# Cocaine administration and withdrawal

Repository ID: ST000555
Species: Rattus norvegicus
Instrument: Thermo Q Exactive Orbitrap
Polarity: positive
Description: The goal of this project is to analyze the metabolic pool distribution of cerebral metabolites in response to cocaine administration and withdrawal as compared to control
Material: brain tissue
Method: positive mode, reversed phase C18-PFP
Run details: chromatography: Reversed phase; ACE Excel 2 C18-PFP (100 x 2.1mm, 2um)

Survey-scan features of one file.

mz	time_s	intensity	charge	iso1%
465.3	314	3.7e4	-	-
388.9	314	3.3e4	-	-
448.1	314	2.8e4	-	-
205.2	314	5.0e4	-	-
420.1	314	4.6e4	-	-
392.2	314	4.2e4	-	-
646.3	314	3.3e4	-	-
339.3	315	1.3e5	-	-
272.0	315	7.8e4	-	-
299.3	315	7.2e4	-	-
287.3	315	3.1e4	-	-
406.2	315	3.1e4	-	-
333.3	315	4.5e4	-	-
271.3	315	4.1e4	-	-
149.1	315	3.3e4	-	-
903.9	315	3.3e4	-	-
191.2	315	3.1e4	-	-
234.1	316	4.5e4	-	-
182.1	316	4.2e4	-	-
631.2	316	2.8e4	-	-
604.1	316	2.7e4	-	-
399.3	316	3.2e4	-	-
387.2	316	2.8e4	-	-
200.1	316	5.0e4	-	-
608.2	316	4.8e4	-	-
538.3	316	4.2e4	-	-
421.2	316	3.1e4	-	-
543.5	316	3.0e4	-	-
167.1	317	7.7e4	-	-
105.0	317	7.1e4	-	-
185.2	317	5.3e4	-	-
256.9	317	4.6e4	-	-
345.3	317	4.3e4	-	-
103.3	317	4.0e4	-	-
269.2	317	3.9e4	-	-
691.4	317	3.6e4	-	-
204.2	317	3.3e4	-	-
264.1	317	3.3e4	-	-
619.6	317	3.2e4	-	-
685.5	317	3.1e4	1	52
358.2	317	3.1e4	-	-
227.2	317	2.9e4	-	-
640.5	317	2.8e4	-	-
377.6	317	6.4e4	-	-
340.2	317	5.3e4	-	-
308.2	317	3.1e4	-	-
402.3	318	3.2e4	-	-
630.3	318	5.0e4	-	-
291.1	318	4.3e4	-	-
273.2	318	4.3e4	-	-
371.2	318	4.0e4	-	-
256.2	318	3.9e4	-	-
274.2	318	3.7e4	-	-
484.4	318	3.1e4	-	-
620.6	318	3.0e4	-	-
206.2	319	1.2e5	-	-
608.3	319	5.6e4	1	60
295.2	319	4.7e4	-	-
207.2	319	3.4e4	-	-
666.1	319	3.4e4	-	-
252.2	319	3.1e4	-	-
580.2	319	3.1e4	-	-
598.3	319	2.8e4	-	-
634.2	319	6.8e4	-	-
572.3	319	3.0e4	-	-
550.7	320	1.0e5	1	51
304.1	320	7.6e4	-	-
680.3	320	5.6e4	1	62
293.1	320	4.4e4	-	-
357.2	320	3.9e4	-	-
401.3	320	3.7e4	-	-
316.1	320	2.9e4	-	-
315.2	320	2.7e4	-	-
312.3	320	4.0e4	-	-
664.5	320	2.8e4	-	-
684.5	320	2.8e4	-	-
444.3	320	5.9e4	-	-
610.3	320	4.6e4	-	-
400.2	320	3.6e4	-	-
405.4	320	3.3e4	1	41
356.2	320	3.0e4	-	-
621.6	320	2.8e4	-	-
537.3	321	5.0e4	-	-
532.4	321	3.8e4	-	-
576.4	321	3.8e4	-	-
488.2	321	3.8e4	-	-
615.5	321	3.2e4	-	-
533.5	321	1.2e5	1	33
542.4	321	1.1e5	-	-
253.2	321	4.4e4	-	-
470.1	321	3.9e4	-	-
246.2	321	3.9e4	-	-
471.4	321	3.8e4	-	-
244.2	322	1.2e5	-	-
535.2	322	1.0e5	1	53
245.2	322	9.6e4	-	-
564.3	322	7.0e4	1	35
500.2	322	6.7e4	-	-
237.3	322	5.5e4	-	-
464.3	322	4.7e4	-	-
254.2	322	1.1e5	-	-
661.3	322	1.0e5	-	-
533.0	322	8.7e4	-	-
255.1	322	8.5e4	-	-
497.2	322	7.4e4	-	-
289.0	322	6.1e4	-	-
228.3	322	6.0e4	-	-
439.7	322	5.2e4	-	-
491.4	322	4.8e4	-	-
476.2	322	4.8e4	-	-
518.4	322	4.7e4	-	-
501.3	322	4.3e4	-	-
342.2	322	4.0e4	-	-
531.6	322	3.3e4	-	-
483.4	322	3.3e4	-	-
498.3	322	4.2e4	-	-
514.4	322	2.8e4	-	-
519.4	323	2.8e4	-	-
101.2	324	1.1e5	-	-
167.1	324	8.6e4	-	-
663.4	324	7.1e4	1	65
373.3	324	6.7e4	1	35
516.3	324	6.0e4	-	-
474.3	324	5.4e4	-	-
164.3	324	3.6e4	-	-
526.3	324	3.4e4	-	-
239.2	324	3.3e4	-	-
302.1	324	3.3e4	-	-
602.3	324	3.0e4	-	-
887.5	324	3.0e4	-	-
327.5	324	2.9e4	-	-
667.3	324	2.9e4	-	-
680.3	324	7.5e4	-	-
689.4	324	4.4e4	-	-
685.3	324	4.2e4	-	-
317.3	324	3.9e4	-	-
282.5	324	3.9e4	-	-
517.4	324	3.6e4	-	-
686.4	324	3.4e4	-	-
613.3	324	3.3e4	-	-
538.3	324	3.3e4	-	-
391.2	324	3.1e4	-	-
274.3	324	3.0e4	-	-
305.2	324	2.9e4	-	-
521.3	324	2.9e4	-	-
318.2	324	1.1e5	-	-
679.7	324	9.3e4	-	-
640.4	324	6.8e4	1	54
316.1	324	4.8e4	-	-
323.3	324	4.6e4	-	-
301.1	324	4.6e4	-	-
666.2	324	4.0e4	-	-
598.2	324	3.0e4	-	-
596.1	324	3.0e4	-	-
480.6	324	2.9e4	-	-
626.3	324	2.7e4	-	-
714.2	325	7.4e4	1	57
722.4	325	6.1e4	1	46
639.6	325	6.0e4	-	-
719.5	325	4.8e4	-	-
319.2	325	4.0e4	-	-
287.4	325	3.4e4	-	-
602.7	325	3.2e4	-	-
631.5	325	3.2e4	-	-
727.6	325	3.1e4	1	68
674.5	325	2.8e4	1	55
618.5	325	2.7e4	-	-
679.4	325	5.7e4	-	-
683.5	325	4.8e4	1	58
414.3	325	4.3e4	-	-
630.4	325	4.3e4	-	-
766.4	325	4.0e4	1	78
419.6	325	3.9e4	-	-
586.4	325	3.7e4	-	-
454.4	325	3.0e4	-	-
771.5	325	3.0e4	-	-
552.4	325	2.9e4	-	-
544.4	326	1.2e5	1	39
634.3	326	1.2e5	1	61
502.3	326	1.2e5	1	39
590.4	326	7.8e4	1	58
546.4	326	7.6e4	1	54
458.2	326	6.0e4	-	-
681.2	326	5.3e4	-	-
459.4	326	5.2e4	-	-
678.4	326	4.7e4	-	-
551.5	326	4.6e4	-	-
415.4	326	4.1e4	-	-
617.7	326	3.8e4	-	-
463.5	326	6.2e4	-	-
419.3	326	4.9e4	-	-
580.2	326	4.3e4	-	-
903.6	326	4.0e4	-	-
493.6	326	3.2e4	-	-
410.3	326	3.1e4	-	-
278.2	326	3.0e4	-	-
478.3	327	1.2e5	-	-
280.2	327	1.0e5	-	-
595.4	327	6.3e4	-	-
566.2	327	5.9e4	-	-
574.5	327	3.9e4	-	-
604.4	327	3.5e4	-	-
878.2	327	3.2e4	-	-
537.4	327	3.0e4	-	-
583.7	327	2.7e4	-	-
264.5	327	1.1e5	1	22
594.2	327	9.3e4	-	-
282.1	327	6.7e4	-	-
569.2	327	6.4e4	-	-
273.1	327	5.3e4	-	-
290.0	327	4.7e4	-	-
536.4	327	4.3e4	-	-
469.4	327	4.3e4	-	-
587.2	327	3.6e4	-	-
511.5	327	3.3e4	-	-
291.4	327	3.0e4	-	-
272.3	328	1.2e5	-	-
607.3	328	9.2e4	-	-
282.5	328	7.4e4	-	-
570.3	328	5.3e4	-	-
543.5	328	4.6e4	-	-
589.2	328	4.1e4	-	-
568.5	328	3.9e4	-	-
593.4	328	3.5e4	-	-
620.3	328	3.3e4	-	-
573.6	328	2.9e4	-	-
353.3	328	5.8e4	-	-
726.9	328	4.6e4	-	-
614.4	329	3.7e4	-	-
95.4	329	3.2e4	-	-
283.1	329	5.2e4	-	-
760.6	329	3.9e4	-	-
429.3	329	3.8e4	-	-
473.4	329	2.9e4	-	-
647.6	329	2.8e4	-	-
487.5	329	2.8e4	-	-
733.5	330	4.1e4	1	55
706.4	330	3.3e4	1	53
754.2	330	2.9e4	-	-
642.3	330	1.1e5	1	61
198.2	330	9.7e4	-	-
186.2	330	6.2e4	-	-
114.2	330	5.6e4	-	-
443.5	330	3.9e4	-	-
761.6	330	3.6e4	-	-
703.4	330	3.5e4	-	-
699.0	330	3.3e4	-	-
482.4	330	2.8e4	-	-
327.4	330	2.8e4	-	-
332.1	330	9.4e4	-	-
420.1	330	8.4e4	1	36
180.3	330	6.9e4	-	-
333.2	330	5.8e4	-	-
718.3	330	5.4e4	-	-
425.4	330	5.3e4	-	-
732.5	330	5.0e4	-	-
329.3	330	4.4e4	-	-
191.2	330	3.7e4	-	-
331.2	330	3.5e4	-	-
426.2	330	3.3e4	-	-
577.6	330	3.3e4	-	-
328.3	330	3.3e4	-	-
584.3	330	3.2e4	-	-
309.3	330	3.1e4	-	-
704.5	330	2.9e4	-	-
457.4	330	2.9e4	-	-
454.3	331	4.5e4	-	-
655.3	331	3.7e4	-	-
766.2	331	3.5e4	-	-
468.3	331	3.2e4	-	-
904.4	331	3.2e4	1	87
297.3	331	3.0e4	-	-
341.4	331	2.9e4	-	-
665.6	331	6.1e4	-	-
330.2	331	5.9e4	-	-
292.2	331	3.3e4	-	-
379.3	332	1.0e5	1	36
315.1	332	5.4e4	-	-
288.6	332	4.8e4	-	-
779.4	332	4.7e4	-	-
881.3	332	3.2e4	-	-
447.2	332	3.0e4	-	-
583.8	332	2.9e4	-	-
680.4	332	4.7e4	-	-
502.4	332	1.3e5	-	-
544.4	332	9.9e4	-	-
300.4	332	7.2e4	-	-
667.0	332	3.5e4	-	-
659.4	332	3.1e4	-	-
317.3	333	8.5e4	-	-
308.4	333	8.2e4	-	-
316.2	333	8.1e4	-	-
318.2	333	7.7e4	-	-
303.3	333	7.7e4	-	-
641.3	333	7.1e4	-	-
959.1	333	6.1e4	1	39
356.3	333	3.9e4	-	-
645.5	333	3.7e4	-	-
907.2	333	3.5e4	-	-
648.7	333	3.3e4	-	-
636.2	333	1.3e5	1	59
355.2	333	7.4e4	-	-
677.9	333	6.1e4	-	-
730.8	333	3.5e4	-	-
729.9	333	3.2e4	-	-
467.2	333	3.1e4	-	-
96.4	334	9.3e4	-	-
690.3	334	5.4e4	-	-
359.2	334	4.3e4	-	-
449.6	334	4.1e4	-	-
731.4	334	3.2e4	-	-
693.3	334	2.7e4	-	-
296.2	334	8.5e4	-	-
422.2	334	8.1e4	1	40
301.3	334	7.3e4	-	-
730.3	334	2.8e4	-	-
335.3	335	7.6e4	-	-
427.4	335	5.0e4	-	-
279.2	335	4.1e4	-	-
160.4	335	6.0e4	-	-
348.0	335	3.0e4	-	-
271.4	335	2.7e4	-	-
584.2	335	4.4e4	-	-
456.3	336	7.0e4	-	-
413.4	336	4.3e4	-	-
399.3	336	4.2e4	1	37
314.3	336	3.7e4	-	-
786.4	336	3.7e4	-	-
196.1	336	3.5e4	-	-
461.4	336	3.2e4	-	-
274.2	336	3.1e4	-	-
624.2	336	3.1e4	-	-
886.5	336	3.0e4	-	-
398.2	336	8.3e4	-	-
641.9	336	7.9e4	-	-
256.4	336	6.0e4	-	-
906.1	336	3.5e4	-	-
842.6	336	3.5e4	-	-
714.4	336	3.3e4	-	-
696.5	336	3.0e4	-	-
572.3	336	2.9e4	-	-
342.3	337	7.0e4	-	-
341.0	337	5.8e4	-	-
698.0	337	5.6e4	-	-
403.4	337	4.4e4	1	36
553.3	337	4.4e4	1	45
887.7	337	4.0e4	-	-
782.5	337	3.9e4	1	61
765.6	337	3.0e4	-	-
754.5	337	2.9e4	-	-
786.5	337	2.8e4	-	-
465.3	337	2.8e4	-	-
346.2	337	1.0e5	-	-
345.1	337	7.8e4	-	-
351.4	337	7.3e4	-	-
780.5	337	6.0e4	1	57
567.3	337	5.6e4	1	52
562.5	337	5.6e4	-	-
547.2	337	4.3e4	-	-
347.3	337	4.1e4	-	-
585.3	337	3.9e4	-	-
552.4	337	3.7e4	-	-
589.5	337	3.1e4	-	-
804.5	337	2.8e4	1	64
565.3	338	6.5e4	-	-
563.4	338	6.3e4	1	58
639.8	338	4.7e4	-	-
767.5	338	4.6e4	-	-
352.4	338	4.3e4	-	-
464.4	338	3.7e4	-	-
713.5	338	3.7e4	-	-
561.6	338	3.4e4	-	-
800.8	338	3.4e4	-	-
255.2	338	2.8e4	-	-
548.4	338	2.7e4	-	-
344.3	338	1.2e5	-	-
539.3	338	9.7e4	1	39
744.4	338	8.3e4	1	53
566.3	338	8.2e4	-	-
708.3	338	6.6e4	-	-
738.2	338	5.5e4	-	-
751.4	338	5.1e4	1	64
689.6	338	4.2e4	-	-
881.9	338	4.1e4	-	-
614.6	338	4.0e4	-	-
882.9	338	3.9e4	-	-
560.7	338	3.6e4	-	-
687.5	338	3.6e4	-	-
888.6	338	3.5e4	-	-
655.3	338	3.1e4	-	-
749.4	338	3.0e4	-	-
903.9	338	5.2e4	1	41
361.3	338	5.1e4	-	-
282.5	338	5.0e4	-	-
635.3	338	4.8e4	-	-
336.4	338	4.4e4	-	-
433.2	338	3.3e4	-	-
879.9	338	3.2e4	-	-
918.1	338	3.2e4	-	-
648.7	339	1.2e5	-	-
